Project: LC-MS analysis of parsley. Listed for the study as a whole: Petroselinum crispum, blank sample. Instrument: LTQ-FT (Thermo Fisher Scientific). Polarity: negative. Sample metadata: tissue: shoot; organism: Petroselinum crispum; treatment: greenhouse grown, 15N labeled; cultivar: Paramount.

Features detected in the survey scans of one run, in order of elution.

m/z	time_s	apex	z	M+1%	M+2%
551.178	2352	4.5e4	1	26	-
431.156	2352	2.5e4	1	26	-
483.209	2352	2.0e4	1	25	-
449.109	2354	6.5e4	1	26	-
361.151	2354	3.9e4	1	16	-
517.157	2354	3.2e4	1	26	-
519.245	2356	4.1e4	-	-	-
791.334	2356	3.3e4	1	36	-
501.162	2356	2.0e4	1	23	-
767.334	2356	1.7e4	-	-	-
793.350	2359	1.9e4	1	34	-
495.209	2359	1.7e4	-	-	-
221.049	2361	6.7e4	-	-	-
503.177	2361	5.8e4	1	25	-
461.126	2361	2.4e4	-	-	-
341.125	2361	2.1e4	-	-	-
325.133	2361	2.1e4	-	-	-
847.361	2361	1.8e4	1	49	-
715.318	2363	6.6e4	1	41	7
563.235	2363	6.0e4	1	27	-
655.224	2363	5.3e4	1	33	-
559.204	2363	3.3e4	1	28	-
563.162	2363	2.4e4	-	-	-
789.319	2365	2.8e4	1	41	-
991.255	2365	2.1e4	1	39	-
839.392	2365	1.8e4	1	49	-
895.418	2365	1.8e4	1	53	-
481.266	2367	4.3e4	1	23	-
835.324	2367	3.7e4	1	38	-
549.165	2367	2.2e4	1	24	-
591.193	2369	3.6e4	1	29	10
305.107	2371	9.6e4	1	13	-
729.264	2371	8.8e4	1	28	6
1023.262	2371	4.7e4	1	45	17
1027.330	2371	4.3e4	1	58	19
371.099	2371	2.3e4	1	16	-
355.104	2371	2.1e4	-	-	-
371.135	2371	2.0e4	-	-	-
583.204	2373	5.4e4	1	25	-
1391.302	2376	9.4e4	1	67	26
1203.363	2376	6.3e4	1	55	25
447.094	2376	6.1e4	1	17	-
489.104	2376	3.9e4	1	21	-
713.303	2376	3.7e4	1	35	-
1001.261	2376	2.3e4	1	46	-
1173.354	2378	2.3e4	1	52	-
805.350	2378	2.3e4	1	31	-
1233.351	2378	1.7e4	1	81	-
1077.331	2380	8.7e4	1	45	18
691.300	2380	7.3e4	1	33	8
699.253	2380	3.4e4	-	-	-
581.637	2380	2.0e4	-	-	-
817.314	2380	1.8e4	1	42	-
857.200	2382	9.5e4	1	32	9
1157.357	2382	5.5e4	1	53	21
593.152	2382	3.9e4	1	31	-
603.233	2382	3.2e4	-	-	-
811.193	2382	2.4e4	1	38	-
581.643	2382	1.8e4	-	-	-
817.387	2384	4.3e4	1	40	-
683.259	2384	3.6e4	1	30	9
437.167	2384	3.3e4	1	16	-
823.360	2384	2.4e4	1	42	-
526.247	2384	2.0e4	-	-	-
813.376	2386	3.5e4	1	46	-
499.204	2386	1.9e4	-	-	-
679.152	2388	4.8e4	1	33	-
917.330	2388	4.1e4	1	39	-
777.318	2388	2.8e4	1	34	-
985.413	2388	2.4e4	1	47	-
581.611	2388	2.2e4	-	-	-
1015.421	2388	2.0e4	1	38	-
650.038	2388	1.9e4	-	-	-
709.165	2388	1.7e4	1	26	-
1111.351	2390	7.3e4	1	54	20
449.167	2390	3.0e4	1	22	-
545.201	2390	2.2e4	1	23	-
913.320	2390	2.1e4	-	-	-
459.187	2392	7.6e4	-	-	-
1187.368	2392	5.7e4	1	56	30
1107.341	2392	4.2e4	1	48	20
1233.373	2392	3.2e4	1	43	22
669.168	2392	2.9e4	1	29	-
993.346	2392	2.0e4	-	-	-
526.217	2392	1.9e4	-	-	-
487.146	2394	9.9e4	1	21	-
477.104	2394	4.2e4	1	25	-
665.136	2394	2.6e4	1	37	-
695.316	2394	2.6e4	1	29	-
519.115	2394	2.3e4	1	24	-
625.235	2394	1.7e4	-	-	-
497.224	2399	6.5e4	1	21	-
401.185	2399	1.9e4	-	-	-
439.183	2399	1.6e4	-	-	-
699.251	2401	3.2e4	1	37	-
551.178	2401	2.3e4	1	33	-
629.209	2401	2.1e4	1	33	-
460.191	2401	1.7e4	-	-	-
477.198	2403	9.9e4	1	20	-
499.159	2403	6.2e4	1	22	-
563.235	2405	3.6e4	1	24	-
517.139	2407	8.9e4	1	22	-
547.240	2407	5.2e4	1	33	-
379.198	2407	4.4e4	1	20	-
775.266	2407	4.0e4	1	36	-
537.198	2409	1.9e4	1	28	-
795.329	2411	4.1e4	1	38	-
965.387	2411	2.7e4	1	43	-
571.225	2411	2.1e4	1	21	-
1011.392	2411	2.1e4	1	52	-
449.109	2411	1.7e4	-	-	-
779.276	2414	4.0e4	1	39	12
289.130	2414	3.0e4	1	15	-
483.115	2414	2.8e4	1	25	-
803.355	2414	2.0e4	1	37	-
839.319	2414	1.8e4	1	53	-
529.120	2416	5.2e4	1	32	-
339.086	2416	3.4e4	1	18	-
485.224	2416	2.8e4	-	-	-
721.329	2416	2.6e4	1	38	-
595.225	2416	2.4e4	1	19	-
619.261	2416	2.1e4	1	24	-
327.109	2416	2.1e4	-	-	-
679.282	2416	2.0e4	1	41	-
595.131	2416	1.9e4	-	-	-
893.403	2416	1.8e4	1	45	-
650.045	2416	1.7e4	-	-	-
519.115	2416	1.6e4	1	22	-
767.298	2416	1.6e4	1	48	-
679.152	2418	2.7e4	1	35	-
1113.366	2418	2.5e4	1	66	-
439.219	2418	2.4e4	1	24	-
891.387	2418	1.8e4	1	39	-
403.161	2418	1.8e4	-	-	-
967.403	2420	5.4e4	1	45	-
1189.383	2420	4.4e4	1	50	23
381.083	2420	2.0e4	-	-	-
697.235	2420	1.8e4	1	29	-
337.151	2422	4.1e4	1	20	-
797.345	2422	3.7e4	1	38	26
613.214	2422	1.7e4	-	-	-
607.188	2422	1.7e4	1	40	-
471.151	2422	1.6e4	-	-	-
629.245	2424	9.0e4	1	25	4
973.449	2424	6.3e4	1	46	12
801.376	2424	3.3e4	1	38	-
793.296	2424	2.0e4	1	38	-
501.147	2424	1.9e4	1	25	-
499.196	2424	1.9e4	-	-	-
971.434	2426	4.9e4	1	40	-
509.215	2426	2.2e4	1	31	-
891.408	2426	2.0e4	1	35	-
526.230	2426	1.9e4	-	-	-
781.147	2428	5.8e4	1	37	-
635.165	2428	2.8e4	1	29	-
371.135	2428	1.7e4	-	-	-
551.177	2430	4.2e4	1	30	-
597.146	2430	3.0e4	1	24	-
489.198	2430	1.9e4	1	24	-
843.387	2430	1.7e4	1	57	-
549.219	2432	1.8e4	1	25	-
593.209	2434	4.6e4	1	27	-
811.193	2434	3.1e4	1	33	-
603.193	2434	1.6e4	1	21	-
647.219	2436	4.9e4	1	32	-
535.204	2436	3.3e4	-	-	-
367.104	2436	2.5e4	1	22	-
571.167	2436	2.3e4	1	28	-
557.188	2436	1.9e4	1	25	-
873.397	2436	1.6e4	1	41	-
619.167	2439	4.9e4	1	33	-
625.141	2439	4.7e4	1	28	-
369.159	2439	3.6e4	1	15	-
397.187	2439	2.5e4	1	20	-
525.219	2441	5.1e4	1	24	-
681.297	2441	3.9e4	1	32	-
649.235	2443	5.6e4	1	24	-
495.115	2443	2.3e4	1	25	-
495.209	2443	1.7e4	-	-	-
565.178	2446	7.0e4	1	20	-
683.240	2446	4.4e4	1	31	-
537.198	2446	3.6e4	1	18	-
519.172	2446	3.4e4	1	21	70
573.183	2446	3.3e4	1	24	-
341.088	2446	2.8e4	-	-	-
405.177	2446	1.9e4	-	-	-
449.167	2446	1.9e4	-	-	-
605.246	2446	1.7e4	1	32	-
923.284	2446	1.7e4	1	50	-
543.136	2448	8.9e4	1	22	5
341.125	2448	5.1e4	1	20	-
607.188	2448	4.8e4	1	22	-
499.146	2448	4.3e4	1	28	-
573.146	2448	2.2e4	1	28	-
526.237	2448	1.9e4	-	-	-
563.198	2448	1.8e4	1	31	-
711.345	2450	3.6e4	-	-	-
801.209	2450	2.1e4	1	36	-
849.304	2450	2.1e4	-	-	-
1047.428	2450	1.8e4	1	62	-
